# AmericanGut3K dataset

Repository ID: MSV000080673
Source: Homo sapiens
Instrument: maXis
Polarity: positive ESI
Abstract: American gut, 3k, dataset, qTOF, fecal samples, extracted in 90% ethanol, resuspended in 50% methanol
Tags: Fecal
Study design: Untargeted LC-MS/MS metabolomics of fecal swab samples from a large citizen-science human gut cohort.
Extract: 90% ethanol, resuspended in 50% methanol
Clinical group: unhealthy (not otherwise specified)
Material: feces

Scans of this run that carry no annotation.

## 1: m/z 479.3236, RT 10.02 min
very strong (>50%):
479.3238
strong (15-50%):
98.9822 267.1690
medium (4-15%):
477.4381 130.0477 299.1958 153.0988 217.0797 476.3146 312.1429 312.2954 124.9365 359.2254 330.1369

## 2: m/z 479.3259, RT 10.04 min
very strong (>50%):
479.3269
strong (15-50%):
311.1371 124.9359
medium (4-15%):
98.9838 435.3590 151.0730 116.9937 163.1444 477.4242 389.8031 219.1371 220.0807 223.1350 219.1068

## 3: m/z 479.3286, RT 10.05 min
very strong (>50%):
479.3242 98.9837
medium (4-15%):
194.1196 435.3677 124.9374 311.1402 280.1347 476.2325 477.2721 116.9973 313.1377 269.1895 477.3358 433.3801

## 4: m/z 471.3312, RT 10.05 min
very strong (>50%):
471.3280
medium (4-15%):
468.4232 283.1810 430.3348 468.4762 98.9825 161.1302 469.2256 170.1346 227.2056 266.2589 468.3095 105.0678 425.3267

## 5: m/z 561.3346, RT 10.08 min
very strong (>50%):
559.3837
strong (15-50%):
559.5223 282.2820
medium (4-15%):
515.3140 479.3391 310.3069 559.1212 146.0954 272.2270 409.1898 430.4011 559.3099 392.9740 539.0345

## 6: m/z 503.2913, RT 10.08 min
very strong (>50%):
503.2841
strong (15-50%):
457.2786 501.3532
medium (4-15%):
416.5018 247.1651 458.2706 395.7904 501.2958 264.9844 122.9813 304.9889 501.5050 423.3830 501.4224

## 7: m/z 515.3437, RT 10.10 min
very strong (>50%):
469.3102 513.3223 431.2186 512.4620 337.1136 273.1977 302.8731 383.3207 321.1432 150.1345 472.9832
strong (15-50%):
139.0348 385.2308 388.2438

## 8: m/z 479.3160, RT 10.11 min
very strong (>50%):
479.3200
strong (15-50%):
98.9826
medium (4-15%):
476.4124 267.1624 311.0364 131.9435 240.9716 116.9866 311.1388 436.2934 309.2855 284.2716 312.1308 477.3656

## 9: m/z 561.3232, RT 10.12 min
very strong (>50%):
561.3260 559.3793
strong (15-50%):
559.5201
medium (4-15%):
282.2792 124.9435 124.0833 310.3052 115.0721 558.4254 412.2907 559.4507 515.2896 200.9392 184.8893

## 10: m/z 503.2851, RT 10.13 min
very strong (>50%):
503.2832
strong (15-50%):
457.2861 501.3432
medium (4-15%):
98.9835 365.1856 481.8425 182.1183 371.2422 494.7867 312.0690 460.0248 501.4445 139.0647 80.9463

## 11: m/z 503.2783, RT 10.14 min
very strong (>50%):
503.2834
medium (4-15%):
501.3675 501.3401 457.2813 411.2705 458.2858 501.4219 365.1539 107.9586 441.1403 416.2345 115.9579 165.9250 291.2843

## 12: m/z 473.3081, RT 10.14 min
very strong (>50%):
471.3315
strong (15-50%):
473.3132 98.9835
medium (4-15%):
304.2943 105.0680 171.0124 435.3765 470.4333 344.2850 131.0842 471.4462 80.9490 340.9556

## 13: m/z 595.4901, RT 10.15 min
very strong (>50%):
595.4924
strong (15-50%):
310.3010
medium (4-15%):
327.3365 115.0863 372.1096 87.0462 131.0750 575.5380 183.0475 203.0264 574.3398 592.9971 535.2377 164.0838

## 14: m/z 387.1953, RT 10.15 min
very strong (>50%):
385.2574 341.1909
medium (4-15%):
210.7731 300.9442 325.3400 304.9656 219.0449 175.1516

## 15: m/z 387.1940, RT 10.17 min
very strong (>50%):
387.1950
strong (15-50%):
385.2521 341.1891
medium (4-15%):
109.1034 200.2028 107.9642 163.1481 369.3978 81.0714 203.1822 131.0773
weak (<4%):
284.8170

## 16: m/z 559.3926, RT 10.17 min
very strong (>50%):
515.3178 457.2643
strong (15-50%):
471.1324 557.4147 87.0470 168.0732 517.6934 557.3683 133.0859 556.5288 293.1689 515.2572 125.0840 516.3207

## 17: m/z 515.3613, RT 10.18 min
very strong (>50%):
479.3290 470.3377 309.2015 80.9464 206.8960
strong (15-50%):
290.1256 349.1914 445.2455 311.3012 457.4267 199.0788 283.2663 432.3665 457.3371

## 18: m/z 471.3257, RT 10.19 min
very strong (>50%):
471.3286
medium (4-15%):
451.2837 93.0699 304.2668 288.1929 199.1479 230.2263 469.2683 109.1032 349.1968 390.9494
weak (<4%):
206.1068 469.3964 425.2097

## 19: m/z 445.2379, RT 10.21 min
very strong (>50%):
445.2419
strong (15-50%):
443.3353 443.3039
medium (4-15%):
399.2307 250.0270 167.0170 411.2426
weak (<4%):
381.2948 258.1036 420.0923 442.4241 443.2439 307.2922 418.2562

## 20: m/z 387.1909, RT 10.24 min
very strong (>50%):
341.1944 385.2551
strong (15-50%):
221.0468 385.3739 223.0639 283.1596 259.0907 311.2969

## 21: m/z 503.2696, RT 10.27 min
very strong (>50%):
501.3759 501.3235
strong (15-50%):
438.1572 458.2837 457.2786 217.1215 463.0562 411.2715 148.9793 499.3603 312.2899 156.0997 380.2632 442.3118

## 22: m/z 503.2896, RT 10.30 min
very strong (>50%):
503.2823
medium (4-15%):
501.4039 501.3329 487.3340 500.3528 501.4371 497.8309 199.0194 457.4163 81.0693 165.9286 168.0720 305.1492 457.2330

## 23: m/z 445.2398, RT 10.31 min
very strong (>50%):
445.2400
strong (15-50%):
443.3379 443.2993
medium (4-15%):
399.2444 181.1190 400.1244 171.0804 390.7163 206.8855 353.1819 443.4398 401.9464
weak (<4%):
187.1455 404.9696

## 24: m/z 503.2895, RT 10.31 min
very strong (>50%):
503.2844
strong (15-50%):
457.2773
medium (4-15%):
501.3706 501.3354 399.2329 425.7399 80.9485 273.0980 151.1084 233.1684 458.2872 311.3080 140.0683 400.2425

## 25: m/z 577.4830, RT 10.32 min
very strong (>50%):
577.4807
strong (15-50%):
575.4053
medium (4-15%):
574.3643 560.5626 450.2488 140.9768 261.1749 369.0067 562.8375 574.5383
weak (<4%):
101.0709 279.2971 545.9785 87.0424

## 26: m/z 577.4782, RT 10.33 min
very strong (>50%):
577.4761
medium (4-15%):
575.3754 575.4147 574.3664 152.9676 331.6604 574.3196 575.8842
weak (<4%):
575.2396 575.1762 95.0782 103.0397 361.9243 574.4122

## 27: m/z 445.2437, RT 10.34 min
very strong (>50%):
445.2412
strong (15-50%):
443.3300
medium (4-15%):
399.2416 399.2126 359.0194 341.1845 387.1924 265.1609 216.9162 80.9451 216.1337 442.2116 140.0467 261.9987

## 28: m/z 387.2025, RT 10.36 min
very strong (>50%):
385.2560
strong (15-50%):
341.1880 341.9641 299.1479 384.2172
medium (4-15%):
385.2001 322.9919 341.1476

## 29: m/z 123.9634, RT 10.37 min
very strong (>50%):
83.0599
strong (15-50%):
123.9605

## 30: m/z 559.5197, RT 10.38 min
very strong (>50%):
559.5186
medium (4-15%):
515.3165 226.1231 557.4435 557.4913 556.3708 555.0964 87.0449 204.1330 216.0634 88.0426 370.2292 499.7988
weak (<4%):
393.7245

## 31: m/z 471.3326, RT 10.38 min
very strong (>50%):
471.3305
medium (4-15%):
468.4335 177.1111 147.1171 448.9766 89.0590 193.1596 121.1014 85.0833 401.2604 469.4180 468.2397 468.5413 392.3930

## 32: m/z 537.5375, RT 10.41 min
very strong (>50%):
282.2785
strong (15-50%):
537.5331 283.2834 299.3074 281.2948
medium (4-15%):
522.1055 284.2875

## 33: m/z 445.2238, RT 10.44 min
very strong (>50%):
443.3352 443.2988
strong (15-50%):
399.2250 341.1986 308.9684 436.7858 442.2482 404.9632 298.8630 339.1632 427.3484 428.3241 400.2350

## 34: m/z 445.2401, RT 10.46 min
very strong (>50%):
445.2408
medium (4-15%):
443.3352 443.2958 399.2335 442.9861 341.1919
weak (<4%):
400.2252 442.4413 184.0746 378.9635 400.2509 325.0468 163.1241 383.3142

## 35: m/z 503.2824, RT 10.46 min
very strong (>50%):
503.2787
strong (15-50%):
501.3387 501.3716
medium (4-15%):
458.2890 457.2865 459.2741 417.7379 437.2379 217.0774 371.2471 430.4167 461.4134 108.0908 500.4830

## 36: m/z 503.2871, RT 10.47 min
very strong (>50%):
503.2845
medium (4-15%):
457.2751 501.3463
weak (<4%):
370.3395 303.1340 458.2776 181.9411 84.0447 233.1707 260.9954 291.0063 500.3751 495.8224 501.5557

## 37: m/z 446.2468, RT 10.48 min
very strong (>50%):
446.2455 444.3393 443.3235
strong (15-50%):
399.2388 341.1885 379.1649 225.0196 359.4280 345.2229 444.3749 444.2590 386.2936

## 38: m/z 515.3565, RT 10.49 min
very strong (>50%):
515.3533
medium (4-15%):
337.7026 469.3176 473.2781 290.2398 473.4750 257.2626 429.2739 203.1306 449.2071 512.4550
weak (<4%):
227.2167 302.2147 512.4119

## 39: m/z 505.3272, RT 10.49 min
very strong (>50%):
503.2850
medium (4-15%):
457.2767 505.3330 372.0300 400.2347 429.2781 399.2331 429.4544 502.4427 489.3042 503.4400 437.1931

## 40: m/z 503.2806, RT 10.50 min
very strong (>50%):
503.2833
strong (15-50%):
457.2806
medium (4-15%):
501.3329 501.3651 367.0231 500.3593 439.1799 289.2187 438.2320 165.1262 293.1003 299.2528 365.0258 354.2056

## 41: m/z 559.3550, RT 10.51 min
very strong (>50%):
515.3141
strong (15-50%):
557.3902 140.0422 457.2775 516.1022 457.8164 557.3622 352.0366 283.2567 353.2324 465.3801 557.3126 454.3009 556.2562
